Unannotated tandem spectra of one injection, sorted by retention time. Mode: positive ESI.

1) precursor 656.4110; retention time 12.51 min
strong (>30%): 166.097 279.175 281.184 295.170 297.197 299.197 313.178 315.203 615.363 656.409

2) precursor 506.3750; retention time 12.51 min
strong (>30%): 117.067 211.114 226.095 236.178 277.139 288.278 349.172 401.011 403.744 425.305

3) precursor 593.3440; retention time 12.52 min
strong (>30%): 211.108 211.119 281.190 313.180
medium (5-30%): 225.128 282.208 295.173 314.187 425.264 593.347

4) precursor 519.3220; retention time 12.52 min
strong (>30%): 211.114
medium (5-30%): 207.061 212.110 273.129 298.203 308.871 408.379 445.193 479.306
weak (<5%): 212.118

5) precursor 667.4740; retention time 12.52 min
strong (>30%): 241.125 450.292 450.306
medium (5-30%): 129.055 251.116 268.134 268.145 289.189 514.734 593.074

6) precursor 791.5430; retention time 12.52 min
strong (>30%): 211.119 255.249 281.205 312.200 429.307 437.296 593.422 628.422 735.994 752.374

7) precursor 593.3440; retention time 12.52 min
strong (>30%): 211.111 281.190 313.181
medium (5-30%): 212.118 282.192 295.164 295.174 297.184 314.192 593.349

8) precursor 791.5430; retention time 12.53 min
strong (>30%): 791.541
medium (5-30%): 173.124 211.118 541.901 579.331 614.433 664.492 734.527 745.529 774.535

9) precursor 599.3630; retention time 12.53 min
strong (>30%): 117.091 211.150 229.061 282.193 361.018 384.282 387.260 528.357 558.990 596.353

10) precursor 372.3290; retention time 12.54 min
strong (>30%): 207.117 258.215 341.235 372.332
medium (5-30%): 99.047 123.077 187.100 205.201 223.088 254.963

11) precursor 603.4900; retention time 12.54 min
strong (>30%): 89.059 278.187 297.177 299.161 307.226 313.171 313.185 546.220 558.395 599.894

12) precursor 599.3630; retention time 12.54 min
strong (>30%): 115.082 211.123 239.153 285.186 286.197 400.283 413.155 473.284 484.308 563.403

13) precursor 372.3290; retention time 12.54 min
strong (>30%): 372.332
medium (5-30%): 107.085 107.091 161.103 231.067 259.154 269.053 290.831 331.273 356.259

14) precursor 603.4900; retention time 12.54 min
strong (>30%): 296.203 404.322 529.456 563.337
medium (5-30%): 160.123 167.123 265.167 309.126 348.935 351.073

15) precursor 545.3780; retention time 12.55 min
strong (>30%): 99.115 207.108 211.129 227.125 322.235 327.211 346.157 364.109 527.481 536.013

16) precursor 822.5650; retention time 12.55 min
strong (>30%): 89.062 117.086 175.130 175.140 341.128 370.663 551.359 685.152 781.542 822.576

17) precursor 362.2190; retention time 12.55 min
strong (>30%): 211.092 211.099 280.172
medium (5-30%): 130.085 278.196 281.164 281.180 290.194 293.180 293.192

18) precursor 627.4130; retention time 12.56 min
strong (>30%): 228.238 279.187 281.051 281.189 297.179 299.194 313.192 355.071 415.259 610.326

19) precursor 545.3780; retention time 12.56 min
strong (>30%): 140.076 201.093 245.149 273.163 274.155 302.199 341.306 373.245 374.719 504.346

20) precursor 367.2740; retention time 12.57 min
strong (>30%): 81.075 107.085 121.108 219.213 242.280 242.292 307.169 315.298
medium (5-30%): 111.117 133.105

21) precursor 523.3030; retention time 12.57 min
strong (>30%): 325.216
medium (5-30%): 211.110 312.306 325.235 326.222 433.302 483.340
weak (<5%): 221.183 452.314 505.318

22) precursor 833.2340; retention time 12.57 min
strong (>30%): 221.081 221.091 281.058 355.069 356.067 833.238
medium (5-30%): 222.093 237.933 283.050 357.061

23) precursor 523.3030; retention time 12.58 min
strong (>30%): 325.218
medium (5-30%): 98.931 226.106 307.204 307.220 325.245 326.222
weak (<5%): 255.138 362.359 382.202

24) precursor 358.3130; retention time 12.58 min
strong (>30%): 116.049 116.055 133.999 155.093 202.161 269.114 273.093 276.123 288.237 312.166

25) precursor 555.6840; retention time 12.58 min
strong (>30%): 89.060 133.084 211.150 221.143 270.123 271.701 469.364 500.286 527.452
medium (5-30%): 237.128

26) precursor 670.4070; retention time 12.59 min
strong (>30%): 175.137 253.203 281.194 295.171 327.165 367.236 555.290 641.426 642.439 652.444

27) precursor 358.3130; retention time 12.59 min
strong (>30%): 116.053 175.036 213.076 219.091 229.201 240.066 317.303 341.219 344.334 351.684

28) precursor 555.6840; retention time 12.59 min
strong (>30%): 117.091 133.089 279.093 293.175 409.767 526.457
medium (5-30%): 162.059 412.225 447.274 494.312

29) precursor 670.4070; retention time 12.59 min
strong (>30%): 137.140 171.072 210.167 245.154 281.192 353.172 408.347 455.053 607.364 648.457

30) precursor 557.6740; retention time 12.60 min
strong (>30%): 111.056 145.103 147.083 212.129 233.123 288.139 299.083 373.083 517.359 518.363

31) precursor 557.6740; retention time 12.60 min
strong (>30%): 209.955 279.199 280.152 395.286 435.218
medium (5-30%): 117.088 227.099 260.226 440.238 502.285

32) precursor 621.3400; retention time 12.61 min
strong (>30%): 621.343
medium (5-30%): 192.140 269.122 279.146 282.208 323.177 457.370 464.392 479.324 581.280

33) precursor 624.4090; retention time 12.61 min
strong (>30%): 211.122 281.162 289.190 295.171 297.188 311.166 434.236 437.781 521.462 624.413

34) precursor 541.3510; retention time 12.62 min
strong (>30%): 89.062 256.106 284.193 297.187 330.104 366.319 416.259 478.367 484.223 500.342

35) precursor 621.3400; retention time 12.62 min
strong (>30%): 101.057 183.106 211.112 246.122 283.181 295.194 320.190 337.177 359.210 454.244

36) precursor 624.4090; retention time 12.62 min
strong (>30%): 624.416
medium (5-30%): 131.089 217.145 280.178 297.191 313.191 318.175 342.189 425.773 579.382

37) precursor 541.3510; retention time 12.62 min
strong (>30%): 135.126 177.105 237.195 259.097 297.185 429.327 443.315 458.287 471.263 500.356

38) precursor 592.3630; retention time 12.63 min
strong (>30%): 147.069 203.075 267.010 281.049 311.174 355.061 355.082
medium (5-30%): 189.155 221.087 280.174

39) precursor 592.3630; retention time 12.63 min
strong (>30%): 294.189 355.072
medium (5-30%): 148.064 207.035 211.114 221.086 228.825 266.998 277.120 295.203

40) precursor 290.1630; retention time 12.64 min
strong (>30%): 81.076 129.042 149.024 246.122 248.991 249.002 249.997 250.971 275.167
medium (5-30%): 162.039

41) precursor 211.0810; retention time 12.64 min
strong (>30%): 153.068 168.092 196.089
medium (5-30%): 124.968 152.064 154.074 155.081 183.086 183.119 193.099

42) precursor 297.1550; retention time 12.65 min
strong (>30%): 209.094 210.105 211.107 227.109 248.989 269.194
medium (5-30%): 198.101 199.119 256.262 265.021

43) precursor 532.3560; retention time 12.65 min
strong (>30%): 114.079 167.093 245.080 259.224 491.278 496.388 497.453 498.357 518.287 523.497

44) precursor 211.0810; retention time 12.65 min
strong (>30%): 196.090
medium (5-30%): 153.074 167.085 168.089 168.097 181.060 193.096 193.110 195.077 196.099

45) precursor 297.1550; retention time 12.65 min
strong (>30%): 209.091 209.099 210.107 211.111 211.127 227.108 265.025
medium (5-30%): 213.098 223.109 256.278

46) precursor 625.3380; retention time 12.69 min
strong (>30%): 313.181
medium (5-30%): 311.164 314.187
weak (<5%): 211.124 311.179 314.171

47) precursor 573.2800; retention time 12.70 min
strong (>30%): 211.113 281.183 281.194 532.375 533.379
medium (5-30%): 281.212 282.192 486.797 532.359 563.375

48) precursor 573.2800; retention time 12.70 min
strong (>30%): 211.113 281.192 532.378
medium (5-30%): 242.054 245.088 277.166 531.382 532.349 533.372 533.403

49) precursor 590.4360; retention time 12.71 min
strong (>30%): 101.061 201.151 221.129 222.109 237.089 282.203 546.334 559.990 568.697 590.438

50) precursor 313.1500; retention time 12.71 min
strong (>30%): 189.092 211.113
medium (5-30%): 129.073 171.085 175.075 197.101 203.109 213.103 215.108 251.144

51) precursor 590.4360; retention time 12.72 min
strong (>30%): 590.437
medium (5-30%): 71.088 299.269 373.225 390.211 471.243 508.960 563.312 568.036 568.353

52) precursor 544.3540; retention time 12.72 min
strong (>30%): 211.117 271.146 318.176 320.125 376.183 475.319
medium (5-30%): 89.059 252.120 368.767 527.218

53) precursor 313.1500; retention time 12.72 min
strong (>30%): 189.092 243.099
medium (5-30%): 171.074 171.085 171.120 175.076 190.090 243.109 265.158 295.169

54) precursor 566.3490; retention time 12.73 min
strong (>30%): 166.085 166.096 227.106 295.168 295.184 525.279 539.000 566.353
medium (5-30%): 423.272 443.804

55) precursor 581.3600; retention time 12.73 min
strong (>30%): 144.074 152.104 177.110 210.116 252.194 509.343 524.344 553.344 553.675 564.466

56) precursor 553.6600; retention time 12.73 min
strong (>30%): 117.059 211.125 259.100 274.277 338.142 429.136 449.020 511.460 536.361 538.666

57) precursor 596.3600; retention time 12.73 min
strong (>30%): 281.189
medium (5-30%): 211.107 211.118 212.116 237.191 282.200 391.245 515.067 568.708 596.358

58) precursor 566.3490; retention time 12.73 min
strong (>30%): 133.093 144.079 295.168 538.690
medium (5-30%): 133.084 166.088 177.123 211.131 221.138 566.354

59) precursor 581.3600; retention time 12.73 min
strong (>30%): 133.090 166.091 224.118 252.197 313.260 315.180 326.234 462.210 495.261 553.351

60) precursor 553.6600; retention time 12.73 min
strong (>30%): 71.086 133.086 279.181 460.428 489.886 491.473 523.311 525.871 531.130

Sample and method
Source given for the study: cover crops
Preparation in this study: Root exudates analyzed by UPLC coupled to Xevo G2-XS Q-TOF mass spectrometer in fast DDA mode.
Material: root exudate
Data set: CoverCrop RootExudates LCMS/MS DDA
